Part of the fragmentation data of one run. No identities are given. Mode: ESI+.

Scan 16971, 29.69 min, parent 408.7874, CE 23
58.059;0.90 93.944;1.00 127.144;0.99 318.792;0.93
323.215;0.97

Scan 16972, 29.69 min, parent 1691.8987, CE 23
232.310;1.00 235.245;0.90 246.943;0.82 379.284;1.00

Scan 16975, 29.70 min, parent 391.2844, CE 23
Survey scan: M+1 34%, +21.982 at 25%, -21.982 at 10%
59.894;0.88 91.465;0.93 123.754;0.80 184.731;0.75
249.644;1.00

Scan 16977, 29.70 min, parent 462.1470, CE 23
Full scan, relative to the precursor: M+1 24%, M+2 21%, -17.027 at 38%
63.804;0.92 77.952;0.76 83.448;0.71 114.236;1.00
132.106;0.86 268.765;0.88

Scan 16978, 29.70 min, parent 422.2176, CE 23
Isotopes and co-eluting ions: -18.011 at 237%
50.320;1.00 65.027;0.81 68.550;0.77 372.138;0.91

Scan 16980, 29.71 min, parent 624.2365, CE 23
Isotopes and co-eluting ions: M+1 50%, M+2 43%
78.918;0.87 280.038;0.82 323.733;0.95 363.020;0.96
369.119;1.00 487.699;0.76

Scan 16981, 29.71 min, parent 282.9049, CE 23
52.053;0.91 54.002;0.82 62.904;0.86 183.948;0.87
237.112;1.00

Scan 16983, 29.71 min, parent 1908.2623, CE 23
167.301;0.74 288.329;0.81 706.952;0.81 757.003;0.75
833.591;1.00 1029.430;0.95

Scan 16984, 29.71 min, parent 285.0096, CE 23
68.916;0.90 224.801;1.00

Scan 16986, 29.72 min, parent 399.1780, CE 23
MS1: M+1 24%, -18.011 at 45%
78.058;0.03 122.155;0.02 141.904;0.02 189.213;0.02
246.863;0.03 399.178;1.00

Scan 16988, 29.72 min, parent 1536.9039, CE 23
171.243;1.00 198.707;0.80 201.510;0.92 224.169;0.90
261.116;0.98 289.875;0.95 485.141;0.88 727.483;0.93
771.304;0.90 1286.542;0.95

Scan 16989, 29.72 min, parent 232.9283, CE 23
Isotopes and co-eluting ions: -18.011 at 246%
52.031;0.99 88.978;1.00 228.928;0.94

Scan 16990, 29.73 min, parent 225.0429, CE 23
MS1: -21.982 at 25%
128.987;0.33 225.043;1.00

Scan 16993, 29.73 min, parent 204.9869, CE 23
88.978;0.25 163.827;0.15 204.987;1.00

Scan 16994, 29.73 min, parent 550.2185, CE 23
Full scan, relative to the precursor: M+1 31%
71.547;0.82 83.746;0.91 97.150;0.89 162.371;1.00
177.525;0.94 367.416;0.86

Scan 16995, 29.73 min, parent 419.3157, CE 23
88.978;1.00 93.131;0.82 98.115;0.85 293.921;0.81
416.489;0.88

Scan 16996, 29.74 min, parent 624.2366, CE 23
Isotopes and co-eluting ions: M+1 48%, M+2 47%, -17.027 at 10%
75.881;0.73 92.040;0.91 103.866;0.90 233.176;0.72
252.219;1.00 387.437;0.83 419.307;0.73

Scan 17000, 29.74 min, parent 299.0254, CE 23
71.056;0.92 79.061;0.88 93.005;0.97 95.013;1.00
95.891;0.86 118.850;0.95 119.036;0.95 254.071;0.92

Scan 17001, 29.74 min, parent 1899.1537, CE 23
166.208;0.77 166.627;0.81 179.211;0.82 300.478;0.74
332.530;0.82 427.771;0.84 499.838;0.77 582.567;0.79
687.771;0.80 755.315;1.00 1020.996;0.81 1822.740;0.92
1896.697;0.90

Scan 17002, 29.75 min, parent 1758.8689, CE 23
154.463;0.93 331.949;0.80 396.137;0.77 601.886;1.00
878.682;0.88 971.693;0.87 1665.052;0.89

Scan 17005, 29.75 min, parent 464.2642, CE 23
50.933;0.86 66.971;0.86 138.881;0.92 139.875;0.98
174.984;0.84 271.069;1.00

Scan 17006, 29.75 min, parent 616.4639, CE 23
74.473;0.75 80.259;0.77 80.433;1.00 88.978;0.95
102.806;0.75 136.652;0.70 154.592;0.73 370.533;0.86
470.991;0.76 558.835;0.81

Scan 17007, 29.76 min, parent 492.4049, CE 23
61.909;0.70 72.839;0.78 75.948;0.86 77.624;0.98
86.374;0.72 106.469;0.74 110.889;0.90 125.293;0.78
187.565;1.00

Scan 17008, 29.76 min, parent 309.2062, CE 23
57.979;0.81 86.041;0.89 105.017;0.80 298.107;1.00
300.244;0.82

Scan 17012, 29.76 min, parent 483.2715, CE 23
93.130;0.95 167.983;0.87 181.944;0.84 186.233;0.92
197.829;1.00 352.029;0.98

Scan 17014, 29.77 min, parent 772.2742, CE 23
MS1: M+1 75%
107.967;1.00 203.782;0.84 207.937;0.75 729.812;0.67

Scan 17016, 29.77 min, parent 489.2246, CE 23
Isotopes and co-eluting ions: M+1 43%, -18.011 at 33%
143.843;0.07 209.110;0.07 263.817;0.08 489.224;1.00

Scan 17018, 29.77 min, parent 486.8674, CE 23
80.646;0.88 132.326;1.00

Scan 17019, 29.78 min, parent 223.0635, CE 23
96.106;0.18 173.913;0.16 223.063;1.00

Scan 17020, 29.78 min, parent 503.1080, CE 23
167.056;0.60 229.887;0.28 281.052;0.54 299.062;0.95
342.849;0.28 368.200;0.31 394.434;0.27 415.037;1.00
425.289;0.35

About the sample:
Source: Homo sapiens
Instrument: Thermo Orbitrap Exploris 240
Time: 72 hours post infection
Strain: HFF-hTERT fibroblasts
Treatment: mock infection
Material: cultured fibroblast cells
Run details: infection status: Uninfected
Title: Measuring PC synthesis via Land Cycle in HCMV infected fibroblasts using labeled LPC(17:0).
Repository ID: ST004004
